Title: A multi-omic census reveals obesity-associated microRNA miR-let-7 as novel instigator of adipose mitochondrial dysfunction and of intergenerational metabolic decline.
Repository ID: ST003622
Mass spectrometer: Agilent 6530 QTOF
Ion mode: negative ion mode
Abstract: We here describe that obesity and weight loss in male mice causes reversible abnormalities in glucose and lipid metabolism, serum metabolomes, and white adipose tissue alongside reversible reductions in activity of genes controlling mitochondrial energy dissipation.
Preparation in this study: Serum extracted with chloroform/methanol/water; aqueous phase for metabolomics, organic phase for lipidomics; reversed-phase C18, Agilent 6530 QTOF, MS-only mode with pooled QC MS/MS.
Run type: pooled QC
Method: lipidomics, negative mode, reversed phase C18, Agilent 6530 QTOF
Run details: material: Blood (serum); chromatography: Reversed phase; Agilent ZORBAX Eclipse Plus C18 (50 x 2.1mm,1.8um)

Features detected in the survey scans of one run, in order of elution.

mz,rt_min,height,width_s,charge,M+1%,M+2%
269.247,9.66,1.2e3,9,-,-,-
1079.977,9.67,1.2e3,44,-,-,-
159.081,9.68,1.9e3,18,-,-,-
387.190,9.68,1.7e3,5,-,-,-
472.007,9.68,1.1e3,27,-,-,-
217.126,9.69,2.5e3,6,-,-,-
253.036,9.69,2.0e3,42,-,-,-
365.033,9.69,1.8e3,16,-,-,-
367.007,9.69,1.3e3,5,-,-,-
643.001,9.69,1.2e3,2,-,-,-
352.218,9.69,1.2e3,20,-,-,-
499.036,9.69,1.5e3,21,-,-,-
423.133,9.69,1.3e3,8,-,-,-
160.063,9.70,1.1e3,5,-,-,-
282.255,9.71,1.7e3,64,-,-,-
483.141,9.71,1.1e3,20,-,-,-
288.019,9.72,1.7e3,15,-,-,-
364.980,9.72,1.4e3,15,-,-,-
198.981,9.72,1.2e3,13,-,-,-
233.035,9.73,1.3e3,13,-,-,-
379.097,9.73,1.2e3,4,-,-,-
430.159,9.73,1.2e3,48,-,-,-
179.064,9.73,1.1e3,4,-,-,-
499.175,9.73,1.1e3,14,-,-,-
767.731,9.74,1.2e3,10,-,-,-
389.034,9.74,1.7e3,5,-,-,-
239.002,9.74,1.4e3,8,-,-,-
415.310,9.74,1.4e3,71,-,-,-
581.034,9.74,1.2e3,4,-,-,-
240.098,9.75,1.3e3,4,-,-,-
142.119,9.75,1.3e3,3,-,-,-
750.733,9.76,1.6e3,13,1,63,-
311.172,9.76,1.2e3,11,-,-,-
203.107,9.76,1.1e3,27,-,-,-
810.755,9.77,2.2e3,8,1,65,-
766.730,9.77,2.1e3,7,-,-,-
389.030,9.77,1.3e3,7,-,-,-
297.089,9.79,1.6e3,7,-,-,-
226.003,9.79,1.4e3,5,-,-,-
365.034,9.81,1.9e3,8,-,-,-
447.030,9.81,1.8e3,7,1,31,-
423.141,9.81,1.5e3,22,-,-,-
602.974,9.81,1.3e3,6,-,-,-
581.028,9.81,1.2e3,5,-,-,-
253.033,9.82,1.8e3,5,-,-,-
520.973,9.82,1.5e3,26,-,-,-
337.238,9.82,1.3e3,3,-,-,-
219.011,9.82,1.2e3,5,-,-,-
511.021,9.82,1.2e3,33,-,-,-
1037.009,9.83,1.1e3,13,-,-,-
865.022,9.83,1.1e3,6,-,-,-
297.087,9.84,1.9e3,13,-,-,-
181.074,9.84,1.5e3,25,-,-,-
195.089,9.84,1.1e3,13,-,-,-
217.126,9.84,2.5e3,6,-,-,-
523.004,9.84,1.6e3,15,-,-,-
202.034,9.84,1.4e3,9,-,-,-
138.024,9.84,1.3e3,63,-,-,-
489.286,9.85,1.2e3,15,-,-,-
382.133,9.85,1.1e3,9,-,-,-
182.996,9.86,1.2e3,10,-,-,-
240.097,9.87,1.3e3,4,-,-,-
466.313,9.87,1.3e3,51,-,-,-
766.982,9.87,1.2e3,48,-,-,-
401.144,9.87,1.1e3,6,-,-,-
687.011,9.88,1.1e3,7,-,-,-
234.980,9.89,1.1e3,27,-,-,-
113.075,9.89,2.2e3,6,-,-,-
423.135,9.89,1.5e3,17,-,-,-
151.003,9.89,1.5e3,31,-,-,-
581.033,9.89,1.2e3,4,-,-,-
171.101,9.89,1.2e3,4,-,-,-
381.234,9.89,1.1e3,9,-,-,-
155.005,9.90,2.4e3,3,-,-,-
221.004,9.90,1.6e3,11,-,-,-
806.996,9.91,1.6e3,21,-,-,-
195.084,9.91,1.4e3,10,-,-,-
284.271,9.91,1.1e3,45,-,-,-
134.050,9.92,1.2e3,25,-,-,-
447.026,9.93,2.0e3,4,-,-,-
146.973,9.93,1.4e3,9,-,-,-
499.035,9.93,1.4e3,12,-,-,-
282.978,9.93,1.2e3,7,-,-,-
423.139,9.93,1.2e3,6,-,-,-
155.008,9.93,2.5e3,2,-,-,-
417.039,9.93,2.2e3,76,-,-,-
203.033,9.93,2.1e3,31,-,-,-
353.207,9.93,1.7e3,95,-,-,-
239.005,9.93,1.4e3,11,-,-,-
560.992,9.93,1.2e3,10,-,-,-
421.159,9.94,1.7e3,20,-,-,-
239.001,9.94,1.6e3,21,-,-,-
441.254,9.94,1.1e3,5,-,-,-
365.033,9.95,2.5e3,74,-,-,-
256.240,9.95,1.9e3,38,-,-,-
483.141,9.95,1.1e3,12,-,-,-
611.313,9.96,1.8e3,91,-,-,-
219.012,9.96,1.5e3,5,-,-,-
202.037,9.96,1.4e3,17,-,-,-
422.998,9.96,1.1e3,58,-,-,-
197.965,9.97,1.6e3,4,-,-,-
478.998,9.97,1.4e3,4,-,-,-
499.172,9.97,1.2e3,14,-,-,-
155.032,9.98,1.7e3,8,-,-,-
198.979,9.98,1.5e3,39,-,-,-
383.177,9.98,1.5e3,28,-,-,-
605.007,9.98,1.5e3,39,-,-,-
337.234,9.98,1.3e3,15,-,-,-
560.998,9.98,1.2e3,9,-,-,-
307.030,9.99,1.6e3,23,-,-,-
182.993,9.99,1.5e3,11,-,-,-
780.742,9.99,1.3e3,9,-,-,-
225.021,10.00,1.7e3,8,-,-,-
155.005,10.01,3.0e3,7,-,-,-
325.187,10.02,1.1e3,46,-,-,-
240.098,10.03,1.4e3,6,-,-,-
401.138,10.03,1.4e3,10,-,-,-
469.214,10.03,1.3e3,2,-,-,-
139.010,10.03,1.2e3,5,-,-,-
367.011,10.03,1.1e3,4,-,-,-
308.004,10.03,1.1e3,17,-,-,-
520.970,10.04,1.4e3,3,-,-,-
745.007,10.04,1.3e3,11,-,-,-
142.120,10.04,1.1e3,9,-,-,-
915.011,10.04,1.1e3,89,-,-,-
159.115,10.05,1.1e3,5,-,-,-
1020.880,10.05,1.1e3,5,-,-,-
156.031,10.06,1.3e3,13,-,-,-
381.230,10.06,1.2e3,4,-,-,-
438.972,10.07,1.6e3,83,-,-,-
499.038,10.07,1.6e3,5,-,-,-
523.002,10.07,1.5e3,6,-,-,-
383.181,10.07,1.2e3,4,-,-,-
529.020,10.07,1.2e3,14,-,-,-
389.031,10.08,1.6e3,13,-,-,-
195.087,10.08,1.4e3,4,-,-,-
745.016,10.08,1.2e3,5,-,-,-
225.026,10.08,1.8e3,3,-,-,-
288.021,10.08,1.5e3,4,-,-,-
233.035,10.08,1.5e3,38,-,-,-
469.203,10.08,1.3e3,4,-,-,-
471.029,10.08,1.2e3,10,-,-,-
1079.977,10.08,1.1e3,24,-,-,-
303.005,10.09,1.4e3,74,-,-,-
383.174,10.09,1.2e3,8,-,-,-
454.119,10.09,1.2e3,2,-,-,-
102.934,10.09,1.1e3,4,-,-,-
225.999,10.10,1.4e3,25,-,-,-
319.235,10.10,1.2e3,51,-,-,-
827.003,10.10,1.2e3,31,-,-,-
269.245,10.10,1.1e3,4,-,-,-
155.008,10.11,2.7e3,4,-,-,-
159.081,10.11,2.1e3,7,-,-,-
465.017,10.11,1.1e3,15,-,-,-
520.974,10.12,1.9e3,6,-,-,-
438.972,10.12,1.8e3,14,-,-,-
757.025,10.12,1.4e3,67,-,-,-
142.118,10.12,1.4e3,5,-,-,-
511.020,10.12,1.3e3,16,-,-,-
352.216,10.13,1.4e3,11,-,-,-
282.981,10.13,1.4e3,6,-,-,-
581.038,10.13,1.3e3,5,-,-,-
529.027,10.13,1.1e3,3,-,-,-
174.006,10.14,1.9e3,126,-,-,-
421.158,10.14,1.6e3,12,-,-,-
299.146,10.14,1.4e3,12,-,-,-
139.009,10.14,1.3e3,11,-,-,-
221.002,10.15,1.8e3,14,-,-,-
240.983,10.15,1.7e3,107,-,-,-
101.008,10.16,2.1e3,4,-,-,-
531.002,10.16,2.0e3,6,-,-,-
160.063,10.16,1.4e3,24,-,-,-
192.963,10.17,1.4e3,52,-,-,-
396.989,10.17,1.3e3,78,-,-,-
146.977,10.17,1.1e3,7,-,-,-
182.997,10.17,1.1e3,3,-,-,-
449.006,10.17,2.4e3,86,-,-,-
319.234,10.17,1.3e3,20,-,-,-
274.968,10.17,1.2e3,20,-,-,-
225.021,10.18,1.7e3,5,-,-,-
471.033,10.18,1.2e3,5,-,-,-
613.007,10.19,2.4e3,108,-,-,-
297.089,10.19,1.6e3,4,-,-,-
325.186,10.19,1.2e3,30,-,-,-
161.048,10.20,1.2e3,10,-,-,-
248.965,10.21,2.5e3,13,-,-,-
794.760,10.21,1.7e3,9,1,65,-
777.010,10.22,1.7e3,145,-,-,-
499.035,10.22,1.4e3,13,-,-,-
301.013,10.22,1.2e3,10,-,-,-
888.992,10.22,1.1e3,11,-,-,-
101.007,10.22,2.3e3,5,-,-,-
225.025,10.22,1.7e3,5,-,-,-
523.003,10.22,1.5e3,8,-,-,-
269.246,10.22,1.1e3,13,-,-,-
217.127,10.23,2.5e3,8,-,-,-
833.011,10.24,1.6e3,67,-,-,-
892.819,10.24,1.3e3,4,-,-,-
181.072,10.25,1.3e3,9,-,-,-
560.995,10.25,1.3e3,35,-,-,-
663.025,10.25,1.2e3,16,-,-,-
472.010,10.25,1.2e3,30,-,-,-
160.062,10.25,1.2e3,7,-,-,-
553.024,10.25,1.1e3,23,-,-,-
277.188,10.26,2.0e3,55,-,-,-
401.138,10.26,1.5e3,13,-,-,-
155.032,10.27,1.5e3,6,-,-,-
892.834,10.27,1.4e3,7,-,-,-
367.011,10.27,1.3e3,8,-,-,-
142.121,10.27,1.3e3,14,-,-,-
240.101,10.28,1.5e3,18,-,-,-
134.052,10.28,1.3e3,6,-,-,-
464.142,10.28,1.1e3,6,-,-,-
447.024,10.29,1.7e3,4,-,-,-
151.003,10.29,1.2e3,9,-,-,-
918.850,10.29,1.1e3,8,-,-,-
732.994,10.29,1.1e3,9,-,-,-
155.005,10.30,2.7e3,8,-,-,-
225.024,10.30,1.8e3,2,-,-,-
282.979,10.30,1.4e3,11,-,-,-
675.029,10.30,1.3e3,10,-,-,-
364.981,10.31,1.6e3,31,-,-,-
242.068,10.31,1.1e3,10,-,-,-
523.006,10.32,1.6e3,5,-,-,-
827.010,10.32,1.1e3,16,-,-,-
253.035,10.32,2.1e3,29,-,-,-
465.018,10.32,1.2e3,22,-,-,-
489.294,10.32,1.2e3,3,-,-,-
226.003,10.32,1.1e3,5,-,-,-
421.159,10.33,1.5e3,6,-,-,-
301.016,10.33,1.2e3,2,-,-,-
826.993,10.33,1.1e3,4,-,-,-
381.164,10.34,1.1e3,4,-,-,-
769.007,10.35,1.1e3,41,-,-,-
422.999,10.36,1.3e3,18,-,-,-
382.136,10.36,1.1e3,20,-,-,-
447.031,10.37,2.1e3,13,-,-,-
482.154,10.37,1.9e3,91,-,-,-
467.309,10.37,1.4e3,47,-,-,-
529.026,10.37,1.2e3,4,-,-,-
400.149,10.37,2.5e3,222,-,-,-
159.080,10.37,2.2e3,7,-,-,-
240.983,10.37,1.9e3,18,-,-,-
301.010,10.37,1.3e3,4,-,-,-
181.075,10.37,1.2e3,5,-,-,-
581.036,10.38,1.6e3,13,-,-,-
374.024,10.38,1.3e3,7,-,-,-
226.000,10.38,1.2e3,7,-,-,-
469.206,10.39,1.2e3,9,-,-,-
113.075,10.40,2.5e3,18,-,-,-
219.012,10.40,1.4e3,9,-,-,-
155.009,10.41,2.9e3,6,-,-,-
383.176,10.41,1.6e3,20,-,-,-
305.221,10.42,2.8e3,4,-,-,-
423.134,10.42,1.4e3,10,-,-,-
202.035,10.42,1.6e3,11,-,-,-
282.256,10.42,1.5e3,25,-,-,-
182.994,10.42,1.3e3,13,-,-,-
454.122,10.44,1.5e3,37,-,-,-
301.013,10.44,1.4e3,4,-,-,-
401.142,10.44,1.1e3,5,-,-,-
1079.976,10.45,1.4e3,21,1,58,-
142.121,10.45,1.2e3,7,-,-,-
949.005,10.45,1.2e3,55,-,-,-
483.141,10.45,1.1e3,15,-,-,-
174.005,10.46,1.5e3,10,-,-,-
195.087,10.46,1.4e3,17,-,-,-
965.996,10.46,1.1e3,29,-,-,-
248.965,10.46,2.5e3,46,-,-,-
341.114,10.46,2.3e3,247,-,-,-
274.966,10.46,1.1e3,10,-,-,-
367.008,10.47,1.3e3,6,-,-,-
489.291,10.47,1.2e3,5,-,-,-
906.856,10.47,1.1e3,8,-,-,-
704.009,10.47,1.1e3,60,-,-,-
308.001,10.48,1.4e3,6,-,-,-
487.307,10.48,1.3e3,47,-,-,-
906.848,10.48,1.1e3,9,-,-,-
288.019,10.49,2.0e3,10,-,-,-
219.009,10.49,1.7e3,63,-,-,-
757.026,10.49,1.4e3,16,-,-,-
711.014,10.49,1.2e3,10,-,-,-
663.024,10.49,1.2e3,18,-,-,-
465.015,10.49,1.1e3,7,-,-,-
225.999,10.49,1.1e3,10,-,-,-
155.034,10.50,1.9e3,3,-,-,-
146.974,10.50,1.5e3,25,-,-,-
482.158,10.50,1.4e3,6,-,-,-
363.252,10.51,1.1e3,18,-,-,-
299.148,10.51,1.6e3,9,-,-,-
403.123,10.51,1.6e3,34,-,-,-
307.033,10.51,1.5e3,7,-,-,-
421.162,10.52,1.5e3,15,-,-,-
1037.011,10.52,1.4e3,43,-,-,-
337.234,10.52,1.3e3,20,-,-,-
961.025,10.52,1.1e3,4,-,-,-
311.170,10.53,1.5e3,2,-,-,-
297.087,10.54,1.9e3,57,-,-,-
724.998,10.54,1.3e3,62,-,-,-
113.074,10.55,2.4e3,4,-,-,-
225.023,10.55,2.0e3,8,-,-,-
156.031,10.55,1.4e3,61,-,-,-
142.119,10.55,1.3e3,6,-,-,-
383.018,10.55,1.1e3,22,-,-,-
375.183,10.56,1.4e3,9,-,-,-
745.014,10.56,1.2e3,31,-,-,-
441.001,10.56,2.0e3,59,-,-,-
423.134,10.56,1.5e3,7,-,-,-
181.074,10.57,1.1e3,5,-,-,-
813.010,10.57,1.1e3,9,-,-,-
397.230,10.58,1.1e3,56,-,-,-
949.005,10.58,1.1e3,6,-,-,-
859.009,10.58,1.1e3,55,-,-,-
493.026,10.58,1.1e3,12,-,-,-
240.101,10.59,1.7e3,36,-,-,-
98.944,10.59,1.7e3,99,-,-,-
202.035,10.59,1.6e3,4,-,-,-
511.020,10.59,1.6e3,26,-,-,-
151.004,10.59,1.3e3,44,-,-,-
663.014,10.59,1.1e3,4,-,-,-
581.031,10.60,1.4e3,8,-,-,-
401.141,10.60,1.2e3,4,-,-,-
593.023,10.61,1.7e3,59,-,-,-
367.011,10.61,1.4e3,6,-,-,-
702.029,10.61,1.1e3,52,-,-,-
776.617,10.61,2.2e3,19,1,55,-
499.170,10.61,1.2e3,45,-,-,-
529.014,10.62,1.2e3,13,-,-,-
239.001,10.63,1.5e3,6,-,-,-
422.999,10.63,1.2e3,27,-,-,-
383.013,10.63,1.1e3,11,-,-,-
447.036,10.64,2.3e3,4,-,-,-
226.003,10.64,1.2e3,3,-,-,-
531.005,10.65,2.1e3,165,-,-,-
301.013,10.65,1.6e3,35,-,-,-
101.001,10.66,2.0e3,4,-,-,-
478.992,10.66,1.7e3,146,-,-,-
101.022,10.66,1.7e3,9,-,-,-
605.005,10.66,1.6e3,39,-,-,-
421.165,10.66,1.4e3,7,-,-,-
174.006,10.66,1.8e3,93,-,-,-
182.992,10.66,1.3e3,9,-,-,-
472.008,10.66,1.3e3,17,-,-,-
822.792,10.66,1.2e3,9,1,62,-
169.066,10.66,1.2e3,16,-,-,-
383.019,10.66,1.1e3,5,-,-,-
613.008,10.67,2.3e3,102,-,-,-
221.003,10.67,2.0e3,38,-,-,-
920.867,10.67,1.7e3,9,1,69,-
383.177,10.67,1.7e3,24,-,-,-
1037.012,10.68,1.3e3,38,-,-,-
469.209,10.68,1.3e3,10,-,-,-
239.005,10.68,1.2e3,3,-,-,-
523.006,10.70,1.8e3,20,-,-,-
155.032,10.70,1.7e3,6,-,-,-
489.288,10.70,1.4e3,35,-,-,-
687.005,10.71,1.5e3,51,-,-,-
269.248,10.71,1.1e3,4,-,-,-
421.159,10.71,1.5e3,5,-,-,-
239.008,10.71,1.3e3,5,-,-,-
529.022,10.71,1.3e3,9,-,-,-
769.004,10.71,1.1e3,37,-,-,-
284.272,10.71,1.1e3,13,-,-,-
612.314,10.72,1.2e3,28,-,-,-
390.008,10.73,1.6e3,9,-,-,-
471.032,10.73,1.6e3,25,-,-,-
192.964,10.73,1.3e3,15,-,-,-
456.024,10.73,1.1e3,22,-,-,-
948.991,10.74,1.3e3,8,-,-,-
101.002,10.75,2.1e3,3,-,-,-
202.033,10.75,1.3e3,20,-,-,-
142.120,10.75,1.2e3,2,-,-,-
155.005,10.75,2.8e3,9,-,-,-
383.018,10.75,1.1e3,10,-,-,-
511.021,10.76,1.3e3,8,-,-,-
454.120,10.76,1.2e3,32,-,-,-
635.027,10.76,1.1e3,52,-,-,-
553.030,10.77,1.5e3,36,-,-,-
949.004,10.77,1.2e3,7,-,-,-
649.014,10.78,2.2e3,88,-,-,-
253.037,10.78,2.0e3,6,-,-,-
523.002,10.80,1.5e3,8,-,-,-
182.994,10.80,1.5e3,16,-,-,-
217.127,10.80,2.3e3,3,-,-,-
447.028,10.81,2.3e3,19,-,-,-
101.005,10.81,2.0e3,3,-,-,-
195.086,10.81,1.2e3,7,-,-,-
472.014,10.82,1.4e3,11,-,-,-
423.132,10.83,1.7e3,9,-,-,-
687.005,10.83,1.4e3,14,-,-,-
102.939,10.83,1.3e3,15,-,-,-
403.124,10.83,1.3e3,10,-,-,-
311.173,10.84,1.5e3,14,-,-,-
733.000,10.84,1.1e3,18,-,-,-
483.136,10.84,1.1e3,2,-,-,-
98.944,10.85,1.5e3,27,-,-,-
934.882,10.85,1.2e3,9,-,-,-
239.004,10.85,1.4e3,6,-,-,-
551.220,10.85,1.3e3,8,-,-,-
629.017,10.85,1.2e3,13,-,-,-
